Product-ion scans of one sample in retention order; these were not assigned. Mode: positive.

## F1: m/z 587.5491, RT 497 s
m/z	Rel. Int.
217.049	89
228.126	77
265.963	89
314.994	79
413.260	79
450.211	100
518.231	96
521.293	83
568.350	79
585.510	89

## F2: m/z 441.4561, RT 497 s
m/z	Rel. Int.
203.122	70
306.889	100
371.161	70
373.111	53
383.311	62
439.236	77
439.339	49

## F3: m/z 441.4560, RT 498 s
m/z	Rel. Int.
153.002	85
306.893	73
308.879	63
323.232	60
382.065	67
403.342	31
406.216	86
421.365	100
439.233	92
439.335	62

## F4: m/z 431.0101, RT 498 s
m/z	Rel. Int.
151.029	17
157.082	19
161.019	24
197.018	20
226.952	100
297.091	23
428.223	21
428.279	28
428.324	23
429.319	31

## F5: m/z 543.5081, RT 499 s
m/z	Rel. Int.
186.117	100
274.968	92
307.200	77
337.842	83
338.998	92
414.288	81
474.951	77
507.799	96
540.344	87
540.843	89

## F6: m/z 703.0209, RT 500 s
m/z	Rel. Int.
120.987	27
158.961	31
226.949	43
430.917	100
499.917	31
566.884	78
684.902	31
694.753	27
695.083	34
701.391	33

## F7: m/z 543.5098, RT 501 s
m/z	Rel. Int.
159.111	74
184.889	100
321.100	86
359.253	63
363.937	88
405.920	91
487.292	66
499.387	85
540.367	71
540.871	88

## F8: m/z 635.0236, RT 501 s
m/z	Rel. Int.
226.951	34
294.958	29
359.246	27
362.926	42
391.145	33
430.914	33
498.897	100
598.835	32
631.433	40
633.439	30

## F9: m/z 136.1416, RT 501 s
m/z	Rel. Int.
92.047	35
95.068	24
106.066	40
107.073	39
120.079	27
121.087	100
122.091	42
134.077	46
134.094	35

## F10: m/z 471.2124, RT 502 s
m/z	Rel. Int.
116.056	65
172.113	100
185.889	49
208.069	51
268.963	45
395.137	46
397.156	44
413.288	49
469.285	50
469.377	83

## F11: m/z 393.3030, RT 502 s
m/z	Rel. Int.
208.922	52
242.289	63
243.949	63
296.334	61
325.253	67
353.286	72
390.393	66
391.211	61
391.235	100
391.274	59

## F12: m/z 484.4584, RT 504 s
m/z	Rel. Int.
116.053	40
214.153	100
243.172	42
272.196	36
295.150	35
331.733	37
350.248	34
423.200	39
481.262	39
482.274	36

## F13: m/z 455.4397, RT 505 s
m/z	Rel. Int.
184.886	84
233.151	78
248.874	100
253.060	87
270.970	100
317.892	80
362.909	76
379.223	84
453.217	100
453.313	78

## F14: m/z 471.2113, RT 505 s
m/z	Rel. Int.
116.052	100
117.095	44
157.079	36
172.117	68
204.090	53
233.170	50
268.943	32
270.015	32
288.022	40
354.030	38

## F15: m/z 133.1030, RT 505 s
m/z	Rel. Int.
104.046	100
107.063	52
117.056	54
118.049	58

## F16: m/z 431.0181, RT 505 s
m/z	Rel. Int.
158.961	43
226.949	100
231.114	21
362.919	64
395.251	21
405.346	23
428.229	21
429.266	32
429.316	35
429.365	21

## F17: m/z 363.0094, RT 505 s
m/z	Rel. Int.
109.098	16
226.264	15
226.951	100
226.978	15
227.967	20
299.083	17
342.310	18
361.043	22
361.141	21
361.228	21

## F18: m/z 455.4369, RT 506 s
m/z	Rel. Int.
184.905	100
261.942	70
270.312	42
363.284	58
388.850	46
408.907	48
409.012	64
441.326	86
452.214	80
453.208	86

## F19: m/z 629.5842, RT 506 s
m/z	Rel. Int.
226.965	66
255.267	80
289.154	73
294.945	64
505.314	63
514.199	66
546.903	64
548.323	100
561.328	84
627.476	89

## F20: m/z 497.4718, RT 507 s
m/z	Rel. Int.
140.097	17
157.082	19
226.950	100
227.957	16
293.994	16
329.248	15
369.148	15
495.237	19
495.341	84
495.838	34

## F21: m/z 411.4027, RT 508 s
m/z	Rel. Int.
245.072	74
251.177	56
287.266	84
343.925	100
354.292	84
371.790	72
395.244	54
407.766	54
409.374	68
409.403	84

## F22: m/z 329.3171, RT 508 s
m/z	Rel. Int.
197.116	93
257.261	74
259.039	65
259.074	96
261.067	59
285.283	72
286.278	100
287.280	63
327.219	91
327.343	76

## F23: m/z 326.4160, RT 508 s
m/z	Rel. Int.
120.985	21
135.116	26
153.162	24
200.198	23
243.235	28
250.260	29
267.262	58
267.292	27
285.277	100
286.280	68

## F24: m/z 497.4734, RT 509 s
m/z	Rel. Int.
157.085	16
226.951	100
227.957	15
294.954	15
456.323	15
494.330	18
495.242	17
495.340	84
495.388	15
495.836	53

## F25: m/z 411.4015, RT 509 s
m/z	Rel. Int.
204.904	70
296.913	100
327.006	68
395.825	63
400.478	33
408.457	46
409.177	18
409.213	60
409.471	86

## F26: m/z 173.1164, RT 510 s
m/z	Rel. Int.
158.093	100

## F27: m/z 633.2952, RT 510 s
m/z	Rel. Int.
226.950	58
362.929	63
430.916	100
498.907	50
598.405	45
611.369	50
613.343	52
629.946	82
630.076	50
630.440	65

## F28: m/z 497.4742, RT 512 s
m/z	Rel. Int.
157.083	32
185.076	26
226.950	100
252.235	25
292.916	25
413.273	31
495.252	28
495.318	31
495.344	64
495.847	32

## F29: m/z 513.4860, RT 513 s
m/z	Rel. Int.
115.112	28
158.957	27
173.154	36
186.128	26
214.154	61
234.920	29
243.181	100
255.233	28
272.198	27
301.215	31

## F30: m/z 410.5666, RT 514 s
m/z	Rel. Int.
150.981	74
186.218	100
187.221	61
221.175	90
270.313	62
271.310	34
296.341	41
298.351	67
366.363	36
408.469	56

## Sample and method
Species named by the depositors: Homo sapiens
MS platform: maXis
Study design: Skin swabs from many body sites of two healthy volunteers were analysed by LC-MS/MS to map the molecular composition of the skin surface in 3D. Beauty products used by the subjects and blanks are also included.
Project: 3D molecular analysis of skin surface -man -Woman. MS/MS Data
